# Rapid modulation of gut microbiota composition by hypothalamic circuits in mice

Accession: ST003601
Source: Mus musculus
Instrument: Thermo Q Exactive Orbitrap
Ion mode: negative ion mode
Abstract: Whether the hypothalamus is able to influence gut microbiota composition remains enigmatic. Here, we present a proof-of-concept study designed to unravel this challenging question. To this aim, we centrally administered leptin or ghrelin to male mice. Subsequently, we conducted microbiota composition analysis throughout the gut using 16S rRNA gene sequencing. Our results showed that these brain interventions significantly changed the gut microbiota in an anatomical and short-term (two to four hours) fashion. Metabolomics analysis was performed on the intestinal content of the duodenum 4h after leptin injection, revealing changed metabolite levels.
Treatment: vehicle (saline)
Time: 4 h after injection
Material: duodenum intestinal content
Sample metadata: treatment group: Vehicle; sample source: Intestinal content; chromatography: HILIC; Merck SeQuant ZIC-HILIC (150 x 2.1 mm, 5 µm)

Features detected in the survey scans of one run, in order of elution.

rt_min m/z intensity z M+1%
14.42 191.8561 6.4e4 - -
14.42 249.9423 5.8e4 - -
14.42 148.9712 5.6e4 - -
14.42 192.0345 5.1e4 - -
14.42 159.8797 4.8e4 - -
14.42 207.9191 4.8e4 - -
14.42 180.9007 4.2e4 - -
14.42 269.0874 3.8e4 - -
14.42 138.8614 3.4e4 - -
14.42 135.0463 3.3e4 - -
14.42 297.2437 3.1e4 - -
14.42 225.0000 3.0e4 - -
14.47 90.9810 3.9e5 - -
14.47 66.0098 1.1e5 - -
14.47 194.9251 3.5e4 - -
14.47 185.0133 3.4e4 - -
14.47 283.2642 2.9e4 - -
14.52 91.0168 1.0e5 - -
14.58 220.0330 6.9e4 - -
14.58 78.9591 5.5e4 - -
14.63 411.1305 6.7e5 1 10
14.63 75.0090 4.7e5 - -
14.63 91.0150 1.6e5 - -
14.63 594.1966 1.5e5 - -
14.63 122.9866 1.5e5 - -
14.63 317.0105 1.1e5 - -
14.63 78.9584 7.5e4 - -
14.63 492.2572 7.4e4 - -
14.63 428.1207 6.7e4 - -
14.63 255.0096 6.4e4 - -
14.63 259.0044 3.5e4 - -
14.63 138.0685 3.0e4 - -
14.68 228.9993 1.5e5 - -
14.68 274.0696 1.5e5 - -
14.68 229.0618 4.9e4 - -
14.68 507.1180 4.8e4 - -
14.68 272.0901 3.9e4 - -
14.68 373.9952 3.5e4 - -
14.74 68.9958 3.2e5 - -
14.74 218.0360 2.7e5 - -
14.74 479.1178 9.7e4 - -
14.74 159.0787 3.4e4 - -
14.79 267.1461 1.9e5 - -
14.79 131.0475 2.8e4 - -
14.84 296.0517 2.5e5 - -
14.84 90.9893 9.7e4 - -
14.84 310.9321 6.3e4 - -
14.84 364.0394 6.1e4 - -
14.84 88.0046 5.1e4 - -
14.84 313.0416 4.2e4 - -
14.84 233.9358 3.4e4 - -
14.90 146.9672 8.8e5 - -
14.90 245.0545 3.2e5 - -
14.90 129.9771 2.6e5 - -
14.90 155.0474 1.4e5 - -
14.90 183.0003 6.2e4 - -
14.90 102.9578 5.9e4 - -
14.90 220.9628 4.7e4 - -
14.95 103.0048 5.7e4 - -
14.95 185.0939 4.7e4 - -
14.95 116.0729 4.4e4 - -
14.95 247.9887 3.0e4 - -
14.95 166.0155 2.3e4 - -
15.00 187.9426 1.6e5 - -
15.00 182.9829 1.4e5 - -
15.00 229.9375 1.1e5 - -
15.00 159.9663 1.0e5 - -
15.00 88.9886 9.0e4 - -
15.00 233.9304 5.9e4 - -
15.00 249.9422 5.9e4 - -
15.00 453.3051 4.8e4 - -
15.06 174.9384 5.9e5 - -
15.06 98.9569 5.3e5 - -
15.06 90.9808 4.2e5 - -
15.06 164.9485 4.1e5 - -
15.06 280.0260 3.3e5 - -
15.06 377.9936 2.5e5 - -
15.06 237.8884 2.1e5 - -
15.06 314.8766 1.9e5 - -
15.06 232.9316 1.5e5 - -
15.06 232.8835 8.4e4 - -
15.06 246.9878 7.9e4 - -
15.06 238.8916 6.9e4 - -
15.06 73.9708 3.8e4 - -
15.06 186.9345 3.3e4 - -
15.06 327.0949 2.5e4 - -
15.11 124.9852 1.4e5 - -
15.16 191.0205 1.6e5 - -
15.16 144.0314 1.2e5 - -
15.16 154.9200 7.6e4 - -
15.16 348.0138 5.1e4 - -
15.16 110.0261 3.6e4 - -
15.16 227.1405 2.7e4 - -
15.22 181.9386 2.8e5 - -
15.22 182.9810 1.0e5 - -
15.22 186.9303 7.6e4 - -
15.22 267.9528 6.3e4 - -
15.22 118.9053 5.2e4 - -
15.22 165.0568 4.2e4 - -
15.22 173.0941 3.7e4 - -
15.22 183.0555 3.3e4 - -
15.22 186.0782 3.3e4 - -
15.27 159.0787 5.9e4 - -
15.27 63.9925 5.6e4 - -
15.27 232.9361 5.0e4 - -
15.27 216.9195 4.4e4 - -
15.27 188.9826 3.3e4 - -
15.27 170.8344 3.2e4 - -
15.27 127.0414 3.1e4 - -
15.33 68.9958 4.3e5 - -
15.33 91.0275 4.1e5 - -
15.33 248.9219 2.5e5 - -
15.33 136.8644 1.4e5 - -
15.33 94.0121 7.3e4 - -
15.33 221.9032 4.6e4 - -
15.33 257.8193 4.6e4 - -
15.33 168.9823 3.2e4 - -
15.33 299.0988 2.6e4 - -
15.38 71.0139 2.3e5 - -
15.38 175.0258 1.6e5 - -
15.38 91.0227 5.9e4 - -
15.38 206.0676 4.9e4 - -
15.38 183.0051 4.1e4 - -
15.43 146.9398 1.9e5 - -
15.43 118.0241 4.7e4 - -
15.43 155.8754 4.1e4 - -
15.48 182.9979 1.3e5 - -
15.48 164.9581 8.1e4 - -
15.48 135.9722 5.9e4 - -
15.48 224.9999 3.8e4 - -
15.48 359.2303 3.7e4 - -
15.48 118.0061 3.7e4 - -
15.48 172.8689 3.6e4 - -
15.48 169.0630 3.2e4 - -
15.54 90.9813 4.0e5 - -
15.54 91.0290 2.4e5 - -
15.54 99.0095 5.7e4 - -
15.54 294.9535 4.5e4 - -
15.54 125.0006 3.1e4 - -
15.54 272.9587 3.0e4 - -
15.59 134.8664 3.2e5 - -
15.59 258.1821 1.8e5 - -
15.59 170.8718 6.8e4 - -
15.59 158.0469 6.5e4 - -
15.59 208.9618 4.1e4 - -
15.59 84.0097 4.1e4 - -
15.59 141.0319 3.6e4 - -
15.59 145.9509 3.4e4 - -
15.59 237.9504 2.9e4 - -
15.65 160.9772 1.5e5 - -
15.65 185.8666 1.5e5 - -
15.65 148.9508 7.4e4 - -
15.65 313.0984 6.0e4 - -
15.65 143.8661 5.9e4 - -
15.65 197.8904 5.2e4 - -
15.70 164.8371 5.6e5 - -
15.70 191.8561 2.3e5 - -
15.70 159.8797 2.1e5 - -
15.70 226.9665 1.5e5 - -
15.70 161.8769 1.3e5 - -
15.70 175.9697 1.2e5 - -
15.70 130.9849 1.1e5 - -
15.70 209.9496 7.3e4 - -
15.70 241.8993 7.0e4 - -
15.70 141.8691 6.8e4 - -
15.70 166.8342 6.3e4 - -
15.70 181.9482 4.6e4 - -
15.70 136.0357 2.7e4 - -
15.75 214.8806 6.2e5 - -
15.75 132.8691 5.2e5 - -
15.75 216.8774 1.9e5 - -
15.75 180.9740 1.5e5 - -
15.75 90.9894 7.8e4 - -
15.75 84.9437 4.6e4 - -
15.75 168.8882 3.7e4 - -
15.81 130.9585 1.1e5 - -
15.81 203.0056 4.8e4 - -
15.81 236.0052 3.7e4 - -
15.86 90.9800 2.5e5 - -
15.86 159.9804 1.2e5 - -
15.86 158.8478 1.2e5 - -
15.86 229.0043 1.1e5 - -
15.86 243.9563 5.9e4 - -
15.86 212.8854 4.7e4 - -
15.86 135.0519 3.7e4 - -
15.86 170.9453 3.4e4 - -
15.86 269.0880 3.2e4 - -
15.86 210.9411 3.1e4 - -
15.86 146.9841 2.9e4 - -
15.86 131.0475 2.8e4 - -
15.86 327.0948 2.7e4 - -
15.91 91.0278 4.6e5 - -
15.91 75.0090 4.2e5 - -
15.91 92.0107 9.9e4 - -
15.91 180.9007 7.0e4 - -
15.91 215.0334 5.0e4 - -
15.91 146.9246 4.9e4 - -
15.91 190.8596 3.7e4 - -
15.91 181.0376 2.8e4 - -
15.97 139.0049 5.7e4 - -
